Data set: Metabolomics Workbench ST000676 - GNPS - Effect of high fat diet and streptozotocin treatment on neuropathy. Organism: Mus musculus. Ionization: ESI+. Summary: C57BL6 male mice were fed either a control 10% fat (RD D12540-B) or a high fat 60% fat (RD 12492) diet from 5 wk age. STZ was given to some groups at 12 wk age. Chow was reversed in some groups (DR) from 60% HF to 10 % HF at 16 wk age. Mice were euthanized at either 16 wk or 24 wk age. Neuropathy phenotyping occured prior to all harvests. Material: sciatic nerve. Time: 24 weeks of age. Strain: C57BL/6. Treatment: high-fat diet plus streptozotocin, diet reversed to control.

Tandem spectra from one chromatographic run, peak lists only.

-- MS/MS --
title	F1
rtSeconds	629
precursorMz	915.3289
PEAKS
x:601.5159 i:136
x:602.5207 i:69
x:603.5361 i:21
x:604.5349 i:14
x:609.8647 i:24
x:610.8702 i:323
x:611.8763 i:327
x:612.8833 i:196
x:613.8901 i:70
x:614.8937 i:10
x:615.5305 i:135
x:616.5379 i:74
x:617.5458 i:124
x:618.5526 i:64
x:629.5425 i:12
x:897.7879 i:24
x:898.7916 i:31
x:915.3307 i:999

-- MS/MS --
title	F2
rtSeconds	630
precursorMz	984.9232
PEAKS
x:88.1136 i:51
x:102.1285 i:999

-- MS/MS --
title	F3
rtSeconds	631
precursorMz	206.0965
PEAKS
x:88.1142 i:135
x:104.9974 i:301
x:111.0437 i:79
x:119.0294 i:501
x:121.0302 i:82
x:128.9592 i:248
x:143.0685 i:90
x:147.0975 i:91
x:149.0268 i:545
x:150.0282 i:999
x:164.9554 i:281
x:164.9699 i:72
x:169.9688 i:73
x:170.9630 i:221
x:171.1025 i:213
x:171.9647 i:98
x:187.9878 i:103
x:188.0006 i:51
x:188.9908 i:103
x:189.0858 i:129
x:189.1178 i:301
x:206.0943 i:126

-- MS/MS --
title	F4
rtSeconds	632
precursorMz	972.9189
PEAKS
x:88.1134 i:999
x:102.1286 i:298
x:577.5181 i:70
x:603.5332 i:67
x:969.7742 i:34

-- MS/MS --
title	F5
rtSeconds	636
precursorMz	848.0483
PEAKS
x:184.0728 i:331
x:237.2325 i:59
x:547.4694 i:237
x:548.4749 i:480
x:549.4819 i:394
x:550.5020 i:473
x:551.5057 i:119
x:573.4935 i:167
x:574.4945 i:403
x:575.5064 i:840
x:576.5048 i:999
x:577.5106 i:219
x:601.5220 i:62
x:602.5225 i:86
x:661.6036 i:65
x:662.6193 i:457
x:663.6237 i:65
x:706.6579 i:67
x:760.5859 i:236
x:760.6218 i:135
x:830.7148 i:110
x:845.0466 i:55

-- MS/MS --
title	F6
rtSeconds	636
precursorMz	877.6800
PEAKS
x:239.2372 i:31
x:265.2523 i:76
x:266.2560 i:43
x:339.2898 i:35
x:575.5021 i:111
x:576.5056 i:189
x:577.5161 i:990
x:578.5196 i:999
x:579.5300 i:56
x:580.0961 i:60
x:580.5300 i:77
x:603.5317 i:745
x:604.5358 i:844
x:605.5537 i:106
x:606.5470 i:141
x:860.7769 i:236
x:875.0023 i:67

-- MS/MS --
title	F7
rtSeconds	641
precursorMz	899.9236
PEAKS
x:184.0722 i:148
x:577.5187 i:56
x:578.5234 i:93
x:599.5032 i:355
x:600.5022 i:806
x:601.5196 i:544
x:602.5211 i:999
x:603.5306 i:111
x:604.5356 i:87
x:626.5148 i:50
x:714.6462 i:58
x:864.7565 i:70
x:882.7607 i:572

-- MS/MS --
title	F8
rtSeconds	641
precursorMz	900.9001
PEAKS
x:184.0727 i:120
x:599.4987 i:36
x:601.5178 i:999
x:603.5328 i:571
x:883.7717 i:188

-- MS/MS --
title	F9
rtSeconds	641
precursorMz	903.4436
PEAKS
x:265.2522 i:39
x:575.5012 i:36
x:577.5167 i:36
x:601.5163 i:434
x:602.5203 i:294
x:603.5306 i:999
x:604.5347 i:544
x:605.5472 i:393
x:606.5507 i:266
x:629.5482 i:53
x:630.5529 i:51
x:885.7893 i:63
x:886.7918 i:158

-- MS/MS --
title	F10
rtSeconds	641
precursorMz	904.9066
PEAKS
x:265.2509 i:41
x:266.2555 i:30
x:576.5053 i:42
x:577.5120 i:72
x:578.5188 i:44
x:579.5233 i:47
x:601.5168 i:184
x:602.5198 i:507
x:603.5269 i:764
x:604.5339 i:963
x:605.5380 i:999
x:606.5510 i:447
x:607.5531 i:457
x:630.5519 i:70
x:631.5573 i:117
x:869.7805 i:52
x:887.7947 i:337
x:901.9335 i:61

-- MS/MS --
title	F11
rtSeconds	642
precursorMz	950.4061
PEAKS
x:612.8846 i:21
x:613.8860 i:215
x:614.8856 i:19
x:644.9367 i:26
x:645.9457 i:444
x:646.9563 i:39
x:950.4051 i:999

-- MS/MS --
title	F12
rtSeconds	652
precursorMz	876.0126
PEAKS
x:184.0721 i:53
x:575.5015 i:532
x:576.5057 i:999
x:577.5180 i:282
x:578.5198 i:389
x:601.5186 i:225
x:602.5212 i:591
x:603.5298 i:211
x:604.5370 i:346
x:690.6452 i:225
x:858.7635 i:158

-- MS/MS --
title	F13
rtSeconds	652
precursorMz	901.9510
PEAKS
x:184.0737 i:165
x:601.5167 i:526
x:602.5213 i:999
x:603.5334 i:317
x:604.5368 i:493
x:884.7723 i:213

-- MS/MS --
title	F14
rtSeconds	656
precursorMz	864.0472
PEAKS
x:563.5386 i:531
x:564.5414 i:999
x:577.5132 i:111
x:578.5204 i:191
x:589.5527 i:336
x:590.5572 i:763
x:592.5731 i:47
x:604.5373 i:77
x:846.7963 i:253

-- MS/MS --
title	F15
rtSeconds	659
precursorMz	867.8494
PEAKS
x:579.5328 i:520
x:580.5369 i:999

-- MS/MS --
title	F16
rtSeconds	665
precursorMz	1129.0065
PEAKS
x:547.4705 i:19
x:549.4883 i:40
x:573.4863 i:39
x:575.5018 i:173
x:577.5146 i:90
x:599.5104 i:6
x:601.5181 i:64
x:603.5308 i:88
x:829.7245 i:183
x:831.7419 i:34
x:855.7389 i:137
x:857.7608 i:62
x:883.7730 i:7
x:1111.9814 i:57
x:1125.3785 i:7
x:1129.0109 i:999

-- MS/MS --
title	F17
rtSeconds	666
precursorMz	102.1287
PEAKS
x:58.0675 i:113
x:60.0466 i:828
x:60.0833 i:286
x:74.0981 i:71
x:102.1270 i:999

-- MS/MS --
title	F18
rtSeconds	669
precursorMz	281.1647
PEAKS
x:122.0299 i:44
x:123.0316 i:32
x:149.0225 i:603
x:150.0261 i:847
x:151.0278 i:999
x:205.0851 i:35
x:206.0881 i:105
x:207.0919 i:208
x:281.1638 i:255

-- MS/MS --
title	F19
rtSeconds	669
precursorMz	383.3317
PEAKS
x:301.1403 i:835
x:383.3306 i:999

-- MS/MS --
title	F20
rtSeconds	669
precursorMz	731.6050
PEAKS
x:184.0717 i:37
x:294.3163 i:35
x:295.3177 i:31
x:339.2887 i:999
x:340.2923 i:994
x:392.2916 i:568
x:393.2945 i:548
x:713.5564 i:55

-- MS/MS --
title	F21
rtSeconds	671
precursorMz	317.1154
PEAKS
x:86.0991 i:17
x:88.1115 i:40
x:98.9733 i:37
x:128.9448 i:14
x:256.9628 i:54
x:282.2109 i:10
x:300.1405 i:42
x:317.1139 i:999

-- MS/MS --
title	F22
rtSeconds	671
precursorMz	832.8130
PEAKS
x:184.0704 i:19
x:533.5267 i:110
x:535.5448 i:513
x:559.5450 i:421
x:561.5608 i:136
x:717.6743 i:18
x:832.8062 i:999

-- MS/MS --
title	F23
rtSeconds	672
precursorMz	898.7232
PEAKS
x:184.0720 i:80
x:550.5660 i:38
x:577.5125 i:62
x:599.5008 i:718
x:601.5170 i:999
x:603.5355 i:80
x:627.5381 i:32
x:881.7548 i:446

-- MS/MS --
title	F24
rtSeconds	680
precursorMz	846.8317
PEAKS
x:184.0718 i:193
x:185.0772 i:32
x:547.4683 i:458
x:549.4844 i:391
x:549.5540 i:129
x:573.4831 i:520
x:573.5622 i:62
x:575.5020 i:999
x:601.5201 i:107
x:603.5368 i:35
x:661.6110 i:619
x:788.6172 i:246
x:829.7272 i:98

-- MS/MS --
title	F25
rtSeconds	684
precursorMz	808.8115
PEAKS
x:184.0720 i:42
x:417.3444 i:35
x:535.5441 i:999
x:563.5715 i:40
x:628.6044 i:33
x:790.6511 i:41
x:808.8110 i:786

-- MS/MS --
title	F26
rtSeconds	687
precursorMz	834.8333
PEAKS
x:184.0733 i:48
x:535.4753 i:44
x:535.5424 i:312
x:549.4842 i:43
x:561.4792 i:29
x:561.5605 i:517
x:563.5059 i:66
x:563.5801 i:146
x:575.4850 i:27
x:575.5103 i:63
x:577.5198 i:37
x:591.5906 i:29
x:747.4914 i:153
x:774.5450 i:33
x:775.5801 i:74
x:776.6168 i:31
x:834.8258 i:999

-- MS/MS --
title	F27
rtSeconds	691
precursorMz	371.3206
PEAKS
x:57.0689 i:267
x:59.0649 i:419
x:88.1133 i:258
x:111.0395 i:269
x:129.0529 i:453
x:147.0650 i:286
x:149.0242 i:144
x:158.0997 i:99
x:161.1311 i:100
x:166.9507 i:254
x:241.1793 i:427
x:244.9931 i:308
x:259.1861 i:443
x:268.2652 i:676
x:268.9710 i:756
x:268.9896 i:387
x:270.1645 i:194
x:284.9524 i:133
x:303.1518 i:205
x:307.0173 i:207
x:354.3640 i:999
x:356.2332 i:519

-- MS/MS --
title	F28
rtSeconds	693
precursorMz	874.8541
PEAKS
x:184.0727 i:101
x:575.5029 i:999
x:575.5725 i:142
x:577.5169 i:461
x:601.5190 i:523
x:603.5337 i:395
x:603.6031 i:119
x:689.6424 i:551
x:857.7549 i:116

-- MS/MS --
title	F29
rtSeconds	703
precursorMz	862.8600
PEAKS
x:519.5119 i:27
x:533.5292 i:111
x:535.5400 i:21
x:561.5581 i:27
x:563.5005 i:38
x:563.5749 i:171
x:577.5157 i:17
x:577.5872 i:14
x:589.5168 i:17
x:589.5895 i:201
x:591.6062 i:419
x:603.6075 i:13
x:605.6138 i:14
x:677.6300 i:15
x:845.8325 i:18
x:862.8543 i:999

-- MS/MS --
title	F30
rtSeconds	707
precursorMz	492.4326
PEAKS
x:102.1277 i:999
x:404.3916 i:49
x:475.4622 i:38

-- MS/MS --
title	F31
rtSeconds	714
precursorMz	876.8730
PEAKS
x:533.5285 i:35
x:575.5042 i:59
x:576.5061 i:70
x:577.5182 i:999
x:579.5280 i:45
x:602.5219 i:34
x:603.5340 i:607
x:605.5444 i:42
x:605.6214 i:139
x:691.6500 i:64
x:859.7708 i:51

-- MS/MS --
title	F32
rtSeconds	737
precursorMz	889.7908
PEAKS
x:59.0618 i:16
x:184.0723 i:9
x:575.4909 i:11
x:589.5151 i:31
x:590.5210 i:67
x:592.5339 i:15
x:602.5143 i:19
x:603.5281 i:13
x:604.5343 i:25
x:618.5233 i:10
x:690.6283 i:10
x:704.6387 i:17
x:704.6681 i:47
x:773.5206 i:9
x:788.6415 i:11
x:802.5377 i:19
x:807.6296 i:9
x:831.6711 i:9
x:853.5583 i:11
x:872.7782 i:10
x:872.9070 i:11
x:889.7932 i:999
